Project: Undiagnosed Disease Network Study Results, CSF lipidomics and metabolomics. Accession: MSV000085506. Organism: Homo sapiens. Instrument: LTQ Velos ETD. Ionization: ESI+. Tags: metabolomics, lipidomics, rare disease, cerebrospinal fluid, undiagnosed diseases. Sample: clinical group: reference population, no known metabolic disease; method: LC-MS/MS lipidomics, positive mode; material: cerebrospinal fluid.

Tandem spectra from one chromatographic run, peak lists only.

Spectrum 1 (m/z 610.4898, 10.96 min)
strong (>30%): 311.389 593.535
medium (5-30%): 592.922

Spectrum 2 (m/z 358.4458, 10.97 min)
strong (>30%): 116.053 130.123 229.974
medium (5-30%): 99.955 150.952 162.174 199.056 252.719 307.674 344.805

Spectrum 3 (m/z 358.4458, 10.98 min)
strong (>30%): 340.174 341.127
medium (5-30%): 197.131 271.266 281.171 295.141 303.246 313.275 323.143 342.057

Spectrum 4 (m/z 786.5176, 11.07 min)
strong (>30%): 786.509
medium (5-30%): 468.089 568.324 701.193 727.320 728.218 728.966 741.155 768.255 769.502

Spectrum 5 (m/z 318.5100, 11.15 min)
strong (>30%): 95.096 111.130
medium (5-30%): 79.104 96.132 112.143 124.160 126.143 236.168 256.231 271.323

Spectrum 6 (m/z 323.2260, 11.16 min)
strong (>30%): 305.193
medium (5-30%): 137.156 168.190 209.166 235.177 263.108 265.171 277.165 281.183 287.196

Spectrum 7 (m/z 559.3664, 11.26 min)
strong (>30%): 499.293 503.260 541.457 542.305
medium (5-30%): 353.088 371.302 474.724 501.206 517.074 540.579

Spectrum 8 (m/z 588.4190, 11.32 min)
strong (>30%): 501.313 503.138 528.179 530.166 569.479 570.449 571.404
medium (5-30%): 504.054 511.340 532.411

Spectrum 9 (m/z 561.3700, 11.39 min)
strong (>30%): 501.292 502.343 505.249 543.334 561.364
medium (5-30%): 361.235 503.333 504.284 525.078 544.477

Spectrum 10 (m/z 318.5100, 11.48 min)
strong (>30%): 95.106 111.125 157.049 301.120
medium (5-30%): 109.135 191.202 227.062 258.294 260.989 300.273

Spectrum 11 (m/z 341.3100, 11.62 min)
strong (>30%): 285.299 341.314
medium (5-30%): 95.130 111.145 123.148 137.153 267.272
weak (<5%): 125.134 151.189 249.271

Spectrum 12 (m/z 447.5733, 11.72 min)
strong (>30%): 147.099
medium (5-30%): 104.071 128.082 148.103
weak (<5%): 105.077

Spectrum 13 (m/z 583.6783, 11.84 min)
strong (>30%): 219.190 523.195 525.319 565.292 566.496
medium (5-30%): 395.076 497.978 524.325 539.292 551.329

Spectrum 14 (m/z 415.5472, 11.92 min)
strong (>30%): 115.026
medium (5-30%): 172.096
weak (<5%): 116.088 397.232

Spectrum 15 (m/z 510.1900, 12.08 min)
strong (>30%): 237.080 238.081 239.076
weak (<5%): 163.061 313.097

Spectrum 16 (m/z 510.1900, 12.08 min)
strong (>30%): 461.067
medium (5-30%): 237.045 238.043 239.076

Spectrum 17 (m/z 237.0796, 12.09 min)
strong (>30%): 104.069 219.161
medium (5-30%): 105.123 109.018 159.185 161.071 177.113 179.097 191.223 209.206

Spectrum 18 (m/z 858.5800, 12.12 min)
strong (>30%): 781.624 798.039 840.434 841.463
medium (5-30%): 721.718 773.214 774.212 799.075 816.913 822.446

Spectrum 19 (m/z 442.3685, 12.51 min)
strong (>30%): 357.094 369.270 424.332 425.280
medium (5-30%): 122.072 313.224 358.034 382.031 383.169 384.227

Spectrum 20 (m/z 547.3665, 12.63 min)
strong (>30%): 529.417 530.392
medium (5-30%): 462.136 487.035 488.162 489.267 503.241 511.319 528.731 538.674

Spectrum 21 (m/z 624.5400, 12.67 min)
strong (>30%): 327.180 467.344
medium (5-30%): 177.119 221.270 273.212 606.547 607.579
weak (<5%): 133.028 283.235 539.249

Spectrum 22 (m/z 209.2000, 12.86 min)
strong (>30%): 149.131 166.998 182.131 191.082
medium (5-30%): 139.064 152.175 163.168 181.165 192.183
weak (<5%): 123.164

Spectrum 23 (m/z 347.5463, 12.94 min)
strong (>30%): 291.081 329.322 330.221
medium (5-30%): 235.107 286.993 289.259 292.103 303.256 311.193 331.241

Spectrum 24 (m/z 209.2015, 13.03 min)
strong (>30%): 149.076 167.121 191.131
medium (5-30%): 139.147 153.160 163.117 181.087
weak (<5%): 124.051 135.179 177.120

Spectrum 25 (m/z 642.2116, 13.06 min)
strong (>30%): 237.081 355.070
medium (5-30%): 174.912 223.064 281.052 285.008 299.062 341.016 359.031 528.248

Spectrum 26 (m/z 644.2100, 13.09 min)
strong (>30%): 595.078 627.403
medium (5-30%): 357.110 371.138 372.056 373.036 447.171 594.084 609.179 626.606

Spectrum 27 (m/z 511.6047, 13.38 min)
strong (>30%): 423.255 451.170 453.295 493.215 494.378
medium (5-30%): 337.202 339.213 381.319 397.235 426.198

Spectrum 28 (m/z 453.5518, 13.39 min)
strong (>30%): 153.077 453.553
medium (5-30%): 111.067

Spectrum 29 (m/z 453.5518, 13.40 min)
strong (>30%): 453.547
medium (5-30%): 153.081
weak (<5%): 111.096 154.113

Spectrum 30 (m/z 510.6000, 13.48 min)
strong (>30%): 451.262 492.473 493.431
medium (5-30%): 397.158 423.310 425.004 428.984 450.109 452.228 467.031

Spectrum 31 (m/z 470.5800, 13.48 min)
strong (>30%): 172.116 270.243
medium (5-30%): 116.053 128.144 268.026 286.036 288.254 453.553
weak (<5%): 133.086 227.201

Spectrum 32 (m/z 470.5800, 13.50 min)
strong (>30%): 270.240 453.543
medium (5-30%): 452.426
weak (<5%): 205.167 288.287 385.331 411.242 454.411 462.026

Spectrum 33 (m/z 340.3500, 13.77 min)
strong (>30%): 304.321 305.315 322.342 323.314
medium (5-30%): 227.218 241.288
weak (<5%): 171.186 255.270 283.247 303.341

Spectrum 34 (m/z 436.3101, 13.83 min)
strong (>30%): 376.289 436.311
medium (5-30%): 394.300
weak (<5%): 98.975

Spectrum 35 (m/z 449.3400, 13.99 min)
strong (>30%): 431.284
medium (5-30%): 141.106 289.251 290.244 291.215 389.111 391.206 405.436 413.078 432.327

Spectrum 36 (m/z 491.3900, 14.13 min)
strong (>30%): 379.123 435.186
medium (5-30%): 164.921 174.149 323.059 357.148 371.163
weak (<5%): 243.868 248.247 465.100

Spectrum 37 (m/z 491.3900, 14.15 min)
strong (>30%): 435.190 473.296
medium (5-30%): 379.146 431.291 433.421 436.178 447.175 455.197 474.178 482.835

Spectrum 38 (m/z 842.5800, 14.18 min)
strong (>30%): 696.281 723.493 757.853 784.349 786.302 799.623 812.937 819.065 823.785 825.372

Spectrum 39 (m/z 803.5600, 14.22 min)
strong (>30%): 219.147 220.142 786.335
medium (5-30%): 203.077 221.137 729.849 730.579 784.873
weak (<5%): 204.058 784.090

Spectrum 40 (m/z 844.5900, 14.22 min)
strong (>30%): 408.396 759.307 782.410 786.721 788.417 826.318
medium (5-30%): 626.349 762.997 784.509 787.405

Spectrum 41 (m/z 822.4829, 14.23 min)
strong (>30%): 604.298 766.503
medium (5-30%): 386.220 804.449
weak (<5%): 518.472 548.411

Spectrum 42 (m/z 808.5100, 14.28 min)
strong (>30%): 808.516
medium (5-30%): 152.007 370.175 371.178 372.181 589.346 590.349
weak (<5%): 219.175 241.157 588.343

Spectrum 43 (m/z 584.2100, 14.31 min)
strong (>30%): 535.088
medium (5-30%): 237.029 238.044 239.072
weak (<5%): 373.146 533.468

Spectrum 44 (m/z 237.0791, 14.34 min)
strong (>30%): 104.054 219.037
medium (5-30%): 105.109 148.999 163.099 177.137 179.163 191.149 195.135 220.064

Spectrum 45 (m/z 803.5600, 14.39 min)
strong (>30%): 219.146 220.143 786.527
medium (5-30%): 203.110 221.181 562.255 729.183 730.465 784.981 785.849

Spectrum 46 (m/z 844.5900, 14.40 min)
strong (>30%): 408.326 409.233 626.150 716.131 744.883 759.073 784.308 787.169 801.505 826.331

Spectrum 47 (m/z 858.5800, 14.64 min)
strong (>30%): 773.301 774.111 790.103 799.421 800.614 801.314 822.867 839.589 840.576 841.536

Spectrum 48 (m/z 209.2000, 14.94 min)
strong (>30%): 149.000 167.091 182.211 191.031
medium (5-30%): 135.150 139.173 151.192 163.212 192.219
weak (<5%): 166.163

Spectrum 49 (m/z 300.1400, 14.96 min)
strong (>30%): 283.108
medium (5-30%): 80.977 180.049 240.296 254.306 264.255 265.125 282.188
weak (<5%): 211.172 237.030

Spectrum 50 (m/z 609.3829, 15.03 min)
strong (>30%): 283.147 419.192 475.318 524.172 549.266 551.314 591.523
medium (5-30%): 479.210 553.279 592.470

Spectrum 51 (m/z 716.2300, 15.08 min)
strong (>30%): 237.080 341.018 355.070
medium (5-30%): 223.064 281.052 285.011 299.062 359.029 371.102 429.090

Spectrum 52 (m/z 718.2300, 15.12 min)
strong (>30%): 237.080 341.018 343.018 355.070 356.070 357.068 431.088
medium (5-30%): 239.077 281.051 361.027

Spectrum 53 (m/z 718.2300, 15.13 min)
strong (>30%): 431.067 669.161 683.079
medium (5-30%): 373.115 429.023 430.076 445.127 447.095 652.995 668.433

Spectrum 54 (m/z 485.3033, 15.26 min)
strong (>30%): 123.042 137.057 164.921 181.083 209.078 256.263 295.149 329.172 353.193 425.180

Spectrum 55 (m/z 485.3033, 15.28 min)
strong (>30%): 485.305
medium (5-30%): 359.362 397.200 400.032 424.998 427.185 441.096 467.367 468.301 477.043

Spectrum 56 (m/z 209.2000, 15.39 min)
strong (>30%): 149.009 167.108 191.069
medium (5-30%): 139.084 151.177 152.147 163.110 181.225
weak (<5%): 113.085 192.229

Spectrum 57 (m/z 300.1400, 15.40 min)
strong (>30%): 282.354 283.162
medium (5-30%): 229.239 237.148 254.954 257.021 264.289 265.174
weak (<5%): 169.159 284.158

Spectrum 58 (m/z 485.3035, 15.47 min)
strong (>30%): 397.149 425.198 427.135 466.501 467.334 468.321
medium (5-30%): 355.112 359.197 401.123 449.167

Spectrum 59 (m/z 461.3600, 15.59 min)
strong (>30%): 85.097 99.086 141.110 155.093 289.102 303.074 307.124 321.156
medium (5-30%): 83.091 443.193

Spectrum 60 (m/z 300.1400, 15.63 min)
strong (>30%): 282.221 283.214
medium (5-30%): 186.165 237.149 254.109 258.123 263.786 265.221 291.754
weak (<5%): 245.252

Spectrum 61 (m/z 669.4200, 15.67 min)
strong (>30%): 611.278 669.428
medium (5-30%): 609.208 613.354 651.313
weak (<5%): 523.378 584.125 587.300 625.291 660.538

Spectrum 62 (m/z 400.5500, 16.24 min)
strong (>30%): 101.054
medium (5-30%): 299.164 300.173 370.297 382.207 383.252
weak (<5%): 313.167 341.102 343.109 365.239

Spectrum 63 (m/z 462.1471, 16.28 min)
strong (>30%): 341.019 342.019 360.029 430.090
medium (5-30%): 147.066 149.023 149.045 226.909 325.998 359.027

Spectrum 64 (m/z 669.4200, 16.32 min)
strong (>30%): 611.393
medium (5-30%): 527.472 539.418 567.712 609.286 660.543
weak (<5%): 308.171 584.258 613.449 651.318

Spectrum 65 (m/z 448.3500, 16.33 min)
strong (>30%): 141.066 289.052 290.062 431.965
medium (5-30%): 85.071 99.053 142.120 148.982 307.110 308.219

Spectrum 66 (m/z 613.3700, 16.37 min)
strong (>30%): 500.244 501.248
medium (5-30%): 444.181 445.185 556.307 557.310
weak (<5%): 499.241 613.373

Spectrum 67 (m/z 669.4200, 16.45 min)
strong (>30%): 611.435 651.341
medium (5-30%): 295.275 311.262 467.301 584.231 595.209 607.350 612.293 613.391

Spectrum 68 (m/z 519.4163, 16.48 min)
strong (>30%): 435.011 459.068 461.215 501.373 502.269 513.548
medium (5-30%): 434.175 445.246 475.184 483.035

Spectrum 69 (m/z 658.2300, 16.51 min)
strong (>30%): 237.080 238.081 239.077
medium (5-30%): 163.061 311.099
weak (<5%): 312.100 313.096

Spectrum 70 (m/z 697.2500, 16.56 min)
strong (>30%): 637.379 639.461 679.369 680.499
medium (5-30%): 523.347 599.578 612.148 638.705 652.956 661.361

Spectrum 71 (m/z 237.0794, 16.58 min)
strong (>30%): 104.064 219.105
medium (5-30%): 123.014 159.160 177.204 179.026 191.126 195.219 218.158 220.169

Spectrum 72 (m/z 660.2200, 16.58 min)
strong (>30%): 237.080 238.081 239.077
medium (5-30%): 163.061 240.078 241.074 313.096
weak (<5%): 165.057 311.099 312.098

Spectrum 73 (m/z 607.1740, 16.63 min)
strong (>30%): 163.061 237.080 281.052
medium (5-30%): 149.045 181.071 221.085 225.044 299.062 311.099 495.267

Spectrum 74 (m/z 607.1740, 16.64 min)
strong (>30%): 162.989 237.027 311.044 385.063 551.287
medium (5-30%): 133.032 495.279 547.200 588.639 589.408

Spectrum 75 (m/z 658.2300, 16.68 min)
strong (>30%): 237.080 239.076
medium (5-30%): 163.061 238.081
weak (<5%): 311.099 312.097 313.097

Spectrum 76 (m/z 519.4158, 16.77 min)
strong (>30%): 459.013 461.227 501.215 502.203
medium (5-30%): 385.173 431.345 434.991 459.881 483.567 510.889

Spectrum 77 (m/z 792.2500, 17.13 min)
strong (>30%): 505.083 743.234
medium (5-30%): 371.068 429.180 431.141 503.185 504.102 742.167 757.147 774.288

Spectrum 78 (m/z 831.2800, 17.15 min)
strong (>30%): 711.599 746.145 771.580 772.767 795.366 813.267
medium (5-30%): 645.510 701.404 787.673 788.888

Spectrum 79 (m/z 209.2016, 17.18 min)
strong (>30%): 149.085 167.019 191.016
medium (5-30%): 124.141 139.132 151.170 152.132 153.105 192.217
weak (<5%): 181.094

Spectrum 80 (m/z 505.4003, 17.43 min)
strong (>30%): 496.984
medium (5-30%): 445.155 446.144 447.177 487.331 488.274
weak (<5%): 235.060 353.299 417.178 463.111

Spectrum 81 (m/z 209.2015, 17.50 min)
strong (>30%): 149.017 167.060 182.182 191.037
medium (5-30%): 100.078 139.142 151.159 152.188 163.188 192.149

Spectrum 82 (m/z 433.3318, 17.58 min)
strong (>30%): 127.089 141.115 275.125 289.103
medium (5-30%): 149.010 293.185 307.240 373.085 415.322 416.212

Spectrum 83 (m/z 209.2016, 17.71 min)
strong (>30%): 149.092 167.066 182.229 191.123
medium (5-30%): 151.168 152.114 181.205
weak (<5%): 165.174 168.103 177.104

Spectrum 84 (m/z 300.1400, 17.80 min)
strong (>30%): 282.233 283.175
medium (5-30%): 168.088 211.144 237.205 240.209 240.985 242.053 254.273 265.209

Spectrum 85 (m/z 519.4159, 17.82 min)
strong (>30%): 461.125 501.355 502.253
medium (5-30%): 434.127 435.104 459.185 475.158 483.281 510.557 513.917

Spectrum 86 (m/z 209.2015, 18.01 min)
strong (>30%): 149.011 167.096 182.236 191.085
medium (5-30%): 139.103 151.110 153.155 192.246
weak (<5%): 113.065 135.141

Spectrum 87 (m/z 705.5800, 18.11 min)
strong (>30%): 184.074
medium (5-30%): 185.077 186.078
weak (<5%): 125.000

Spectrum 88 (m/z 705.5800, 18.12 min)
strong (>30%): 184.068
medium (5-30%): 185.076 186.093 687.638
weak (<5%): 686.679

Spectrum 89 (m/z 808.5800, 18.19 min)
strong (>30%): 184.050 726.639 790.706
medium (5-30%): 185.055 186.106 628.659 725.719
weak (<5%): 646.497 752.385 791.395

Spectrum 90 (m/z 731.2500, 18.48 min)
strong (>30%): 184.074 237.080 238.080
medium (5-30%): 185.077 311.099
weak (<5%): 163.061 312.099

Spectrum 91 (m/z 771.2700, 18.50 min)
strong (>30%): 162.956 184.073 711.435
medium (5-30%): 128.075 384.219 400.813 415.175 458.354 549.491 712.439

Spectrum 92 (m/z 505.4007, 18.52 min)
strong (>30%): 280.989 281.965 283.080 417.051 496.862 505.395
medium (5-30%): 343.072 487.292 488.369 497.480

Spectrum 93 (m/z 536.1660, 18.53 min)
strong (>30%): 149.045 281.052 299.063 415.038
medium (5-30%): 147.066 221.085 223.064 326.967 341.019 344.977

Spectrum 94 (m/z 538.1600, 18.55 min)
strong (>30%): 149.045 281.052 282.052 283.049 299.062 301.060 417.035
medium (5-30%): 147.066 300.063 343.016

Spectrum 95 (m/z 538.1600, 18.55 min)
strong (>30%): 505.056 521.101
medium (5-30%): 281.048 283.032 520.379
weak (<5%): 281.999 504.149 521.732

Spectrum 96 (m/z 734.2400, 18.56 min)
strong (>30%): 184.074
medium (5-30%): 185.077 237.080 238.080 239.076

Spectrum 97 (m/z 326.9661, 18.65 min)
strong (>30%): 326.966
medium (5-30%): 215.071
weak (<5%): 98.984 133.087 137.024 181.085 249.150 294.090 311.942 325.067

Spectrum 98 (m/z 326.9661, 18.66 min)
strong (>30%): 133.122 251.012 267.264 309.167
medium (5-30%): 197.211 221.214 239.161 269.167 283.328 285.195

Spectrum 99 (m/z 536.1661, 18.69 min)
strong (>30%): 149.045 281.052 299.062 415.038
medium (5-30%): 147.066 221.085 223.064 326.966 341.019 344.977

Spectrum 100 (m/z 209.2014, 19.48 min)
strong (>30%): 139.127 149.035 167.113 182.187 191.062
medium (5-30%): 151.099 152.176 163.202 166.201 192.111
